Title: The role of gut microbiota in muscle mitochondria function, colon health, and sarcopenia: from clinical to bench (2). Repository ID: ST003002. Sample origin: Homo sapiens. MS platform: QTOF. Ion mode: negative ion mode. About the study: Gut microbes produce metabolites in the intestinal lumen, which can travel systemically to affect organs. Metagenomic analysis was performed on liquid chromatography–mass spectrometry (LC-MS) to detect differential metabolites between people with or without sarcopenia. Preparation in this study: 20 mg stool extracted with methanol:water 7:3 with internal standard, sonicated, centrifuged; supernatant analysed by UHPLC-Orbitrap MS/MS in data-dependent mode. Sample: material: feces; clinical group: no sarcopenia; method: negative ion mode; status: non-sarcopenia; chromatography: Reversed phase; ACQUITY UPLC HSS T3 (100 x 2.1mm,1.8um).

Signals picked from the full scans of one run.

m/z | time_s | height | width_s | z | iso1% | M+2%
155.977 | 9 | 3.2e2 | 5 | - | - | -
379.920 | 11 | 3.5e2 | 5 | - | - | -
605.885 | 11 | 2.4e2 | 5 | - | - | -
327.920 | 15 | 3.0e2 | 4 | - | - | -
628.871 | 22 | 2.9e2 | 6 | - | - | -
103.976 | 27 | 2.9e2 | 3 | - | - | -
385.938 | 31 | 2.9e2 | 4 | - | - | -
628.871 | 34 | 3.7e2 | 11 | - | - | -
155.977 | 35 | 2.5e2 | 4 | - | - | -
103.977 | 38 | 3.4e2 | 6 | - | - | -
246.049 | 41 | 1.3e3 | 3 | - | - | -
381.005 | 41 | 8.9e2 | 2 | - | - | -
207.967 | 41 | 7.3e2 | 2 | - | - | -
385.085 | 41 | 6.4e2 | 2 | - | - | -
119.036 | 41 | 3.2e2 | 2 | - | - | -
496.954 | 42 | 1.3e3 | 2 | - | - | -
478.981 | 42 | 1.1e3 | 2 | - | - | -
132.947 | 42 | 1.1e3 | 2 | - | - | -
483.063 | 42 | 5.6e2 | 2 | - | - | -
480.979 | 42 | 3.2e2 | 2 | - | - | -
532.924 | 42 | 1.3e3 | 2 | - | - | -
452.920 | 42 | 1.2e3 | 2 | - | - | -
354.942 | 42 | 1.0e3 | 2 | - | - | -
439.029 | 42 | 6.9e2 | 2 | - | - | -
341.052 | 42 | 5.0e2 | 2 | - | - | -
173.104 | 42 | 4.7e2 | 2 | - | - | -
98.957 | 43 | 9.8e2 | 3 | - | - | -
146.101 | 43 | 6.4e2 | 3 | - | - | -
271.064 | 43 | 5.8e2 | 2 | - | - | -
504.766 | 44 | 1.2e3 | 2 | - | - | -
307.150 | 44 | 1.0e3 | 3 | - | - | -
406.786 | 44 | 9.1e2 | 1 | - | - | -
276.936 | 44 | 8.9e2 | 3 | - | - | -
259.022 | 44 | 7.8e2 | 2 | - | - | -
317.146 | 44 | 7.8e2 | 8 | - | - | -
267.962 | 44 | 5.9e2 | 4 | - | - | -
245.042 | 44 | 1.3e3 | 2 | - | - | -
214.891 | 44 | 1.0e3 | 2 | - | - | -
314.895 | 44 | 7.5e2 | 4 | - | - | -
350.823 | 44 | 6.5e2 | 2 | - | - | -
98.974 | 44 | 6.3e2 | 2 | - | - | -
412.872 | 44 | 5.6e2 | 3 | - | - | -
260.124 | 44 | 5.5e2 | 2 | - | - | -
289.140 | 44 | 5.0e2 | 2 | - | - | -
450.826 | 44 | 4.8e2 | 2 | - | - | -
382.850 | 45 | 1.2e3 | 2 | - | - | -
220.082 | 45 | 1.1e3 | 2 | - | - | -
176.057 | 45 | 1.1e3 | 2 | - | - | -
250.093 | 45 | 8.9e2 | 2 | - | - | -
518.781 | 45 | 8.6e2 | 2 | - | - | -
208.962 | 45 | 8.3e2 | 4 | - | - | -
417.910 | 45 | 8.2e2 | 2 | - | - | -
175.072 | 45 | 7.5e2 | 3 | - | - | -
308.099 | 45 | 7.0e2 | 2 | - | - | -
175.025 | 45 | 6.2e2 | 2 | - | - | -
170.902 | 45 | 5.7e2 | 2 | - | - | -
218.067 | 45 | 5.4e2 | 2 | - | - | -
253.056 | 45 | 5.3e2 | 2 | - | - | -
238.981 | 45 | 4.9e2 | 2 | - | - | -
215.033 | 45 | 1.3e3 | 2 | - | - | -
207.051 | 45 | 1.0e3 | 2 | - | - | -
331.054 | 45 | 1.0e3 | 2 | - | - | -
237.061 | 45 | 9.3e2 | 2 | - | - | -
295.995 | 45 | 8.4e2 | 2 | - | - | -
129.021 | 45 | 5.9e2 | 2 | - | - | -
290.952 | 45 | 5.7e2 | 3 | - | - | -
267.073 | 45 | 5.6e2 | 2 | - | - | -
431.926 | 45 | 5.4e2 | 2 | - | - | -
455.866 | 45 | 4.9e2 | 3 | - | - | -
124.008 | 45 | 3.4e2 | 2 | - | - | -
319.934 | 46 | 9.2e2 | 3 | - | - | -
209.066 | 46 | 7.0e2 | 2 | - | - | -
178.072 | 46 | 6.8e2 | 5 | - | - | -
189.088 | 46 | 5.6e2 | 6 | - | - | -
216.097 | 46 | 4.8e2 | 4 | - | - | -
127.051 | 46 | 4.2e2 | 6 | - | - | -
228.036 | 46 | 1.1e3 | 2 | - | - | -
104.036 | 46 | 1.1e3 | 4 | - | - | -
168.028 | 46 | 7.1e2 | 4 | - | - | -
357.891 | 46 | 6.5e2 | 2 | - | - | -
311.097 | 46 | 6.5e2 | 7 | - | - | -
344.894 | 46 | 6.0e2 | 4 | - | - | -
341.108 | 46 | 5.5e2 | 6 | - | - | -
162.078 | 46 | 5.2e2 | 7 | - | - | -
186.001 | 46 | 5.2e2 | 3 | - | - | -
168.078 | 46 | 4.1e2 | 3 | - | - | -
218.040 | 47 | 1.3e3 | 2 | - | - | -
428.857 | 47 | 1.1e3 | 1 | - | - | -
217.003 | 47 | 1.1e3 | 3 | - | - | -
379.955 | 47 | 9.9e2 | 2 | - | - | -
186.017 | 47 | 9.7e2 | 2 | - | - | -
272.066 | 47 | 5.9e2 | 3 | - | - | -
266.003 | 47 | 5.9e2 | 4 | - | - | -
283.977 | 47 | 4.6e2 | 3 | - | - | -
299.003 | 47 | 1.3e3 | 2 | - | - | -
254.967 | 47 | 1.2e3 | 2 | - | - | -
203.024 | 47 | 9.3e2 | 2 | - | - | -
494.956 | 47 | 8.7e2 | 2 | - | - | -
336.971 | 47 | 7.3e2 | 2 | - | - | -
452.920 | 47 | 6.4e2 | 2 | - | - | -
256.093 | 47 | 4.1e2 | 6 | - | - | -
212.032 | 48 | 8.1e2 | 2 | - | - | -
284.074 | 48 | 5.2e2 | 2 | - | - | -
237.029 | 48 | 5.1e2 | 2 | - | - | -
252.099 | 48 | 1.2e3 | 2 | - | - | -
263.096 | 48 | 8.3e2 | 2 | - | - | -
223.138 | 48 | 7.1e2 | 2 | - | - | -
241.130 | 48 | 6.7e2 | 2 | - | - | -
183.125 | 48 | 5.4e2 | 2 | - | - | -
198.077 | 48 | 5.2e2 | 5 | - | - | -
149.102 | 48 | 4.2e2 | 2 | - | - | -
981.017 | 48 | 4.2e2 | 3 | - | - | -
124.041 | 48 | 4.1e2 | 4 | - | - | -
81.046 | 48 | 3.8e2 | 2 | - | - | -
113.025 | 49 | 1.2e3 | 8 | - | - | -
71.014 | 49 | 1.2e3 | 6 | - | - | -
149.046 | 49 | 1.1e3 | 3 | - | - | -
132.067 | 49 | 9.4e2 | 4 | - | - | -
203.104 | 49 | 9.3e2 | 3 | - | - | -
146.083 | 49 | 8.0e2 | 2 | - | - | -
299.136 | 49 | 7.0e2 | 3 | - | - | -
222.097 | 49 | 6.1e2 | 4 | - | - | -
185.093 | 49 | 3.9e2 | 3 | - | - | -
80.039 | 49 | 1.4e3 | 2 | - | - | -
160.062 | 49 | 1.4e3 | 5 | - | - | -
84.046 | 49 | 1.3e3 | 3 | - | - | -
123.056 | 49 | 1.2e3 | 3 | - | - | -
318.130 | 49 | 1.1e3 | 3 | - | - | -
156.067 | 49 | 1.0e3 | 5 | - | - | -
305.134 | 49 | 8.6e2 | 5 | - | - | -
196.073 | 49 | 8.5e2 | 3 | - | - | -
170.061 | 49 | 7.9e2 | 2 | - | - | -
215.104 | 49 | 7.4e2 | 4 | - | - | -
171.078 | 49 | 7.3e2 | 2 | - | - | -
151.052 | 49 | 7.2e2 | 2 | - | - | -
138.068 | 49 | 6.9e2 | 3 | - | - | -
210.087 | 49 | 6.6e2 | 2 | - | - | -
334.075 | 49 | 6.0e2 | 2 | - | - | -
201.089 | 49 | 5.3e2 | 4 | - | - | -
230.112 | 49 | 5.2e2 | 3 | - | - | -
201.124 | 49 | 3.5e2 | 4 | - | - | -
114.020 | 50 | 1.3e3 | 2 | - | - | -
217.083 | 50 | 1.3e3 | 1 | - | - | -
112.041 | 50 | 1.2e3 | 4 | - | - | -
187.072 | 50 | 1.0e3 | 5 | - | - | -
172.008 | 50 | 9.0e2 | 3 | - | - | -
229.082 | 50 | 8.5e2 | 4 | - | - | -
182.055 | 50 | 8.5e2 | 2 | - | - | -
231.099 | 50 | 8.1e2 | 6 | - | - | -
288.119 | 50 | 7.0e2 | 3 | - | - | -
94.030 | 50 | 6.5e2 | 6 | - | - | -
95.935 | 50 | 6.3e2 | 3 | - | - | -
302.136 | 50 | 5.9e2 | 3 | - | - | -
405.152 | 50 | 5.5e2 | 3 | - | - | -
223.082 | 50 | 5.0e2 | 4 | - | - | -
220.040 | 50 | 4.7e2 | 3 | - | - | -
403.145 | 50 | 4.7e2 | 2 | - | - | -
185.052 | 50 | 4.5e2 | 2 | - | - | -
195.050 | 50 | 4.3e2 | 2 | - | - | -
312.095 | 50 | 4.2e2 | 2 | - | - | -
526.176 | 50 | 4.0e2 | 3 | - | - | -
516.228 | 50 | 1.4e3 | 2 | - | - | -
221.067 | 50 | 1.3e3 | 4 | - | - | -
214.082 | 50 | 1.1e3 | 2 | - | - | -
175.025 | 50 | 1.1e3 | 4 | - | - | -
262.092 | 50 | 1.0e3 | 4 | - | - | -
131.035 | 50 | 8.8e2 | 5 | - | - | -
275.125 | 50 | 8.1e2 | 5 | - | - | -
532.186 | 50 | 6.4e2 | 2 | - | - | -
237.061 | 50 | 6.1e2 | 3 | - | - | -
206.048 | 50 | 5.6e2 | 2 | - | - | -
242.069 | 50 | 5.5e2 | 4 | - | - | -
250.093 | 50 | 5.2e2 | 4 | - | - | -
93.046 | 50 | 5.1e2 | 3 | - | - | -
206.067 | 50 | 4.9e2 | 2 | - | - | -
256.059 | 50 | 4.8e2 | 8 | - | - | -
145.014 | 50 | 4.6e2 | 2 | - | - | -
383.119 | 50 | 4.4e2 | 2 | - | - | -
213.087 | 50 | 4.2e2 | 4 | - | - | -
577.199 | 50 | 3.5e2 | 2 | - | - | -
346.124 | 50 | 2.8e2 | 2 | - | - | -
155.004 | 51 | 1.4e3 | 4 | - | - | -
205.036 | 51 | 1.3e3 | 3 | - | - | -
251.077 | 51 | 1.2e3 | 4 | - | - | -
193.035 | 51 | 1.1e3 | 3 | - | - | -
799.305 | 51 | 1.1e3 | 2 | - | - | -
247.046 | 51 | 1.1e3 | 3 | - | - | -
528.191 | 51 | 1.0e3 | 2 | - | - | -
236.077 | 51 | 9.8e2 | 3 | - | - | -
339.094 | 51 | 9.5e2 | 2 | - | - | -
173.056 | 51 | 9.5e2 | 4 | - | - | -
249.061 | 51 | 9.3e2 | 3 | - | - | -
347.109 | 51 | 9.0e2 | 4 | - | - | -
489.144 | 51 | 8.8e2 | 2 | - | - | -
293.087 | 51 | 8.4e2 | 4 | - | - | -
193.072 | 51 | 8.0e2 | 4 | - | - | -
391.136 | 51 | 7.8e2 | 3 | - | - | -
528.227 | 51 | 7.7e2 | 2 | - | - | -
659.177 | 51 | 7.5e2 | 2 | - | - | -
439.140 | 51 | 7.4e2 | 3 | - | - | -
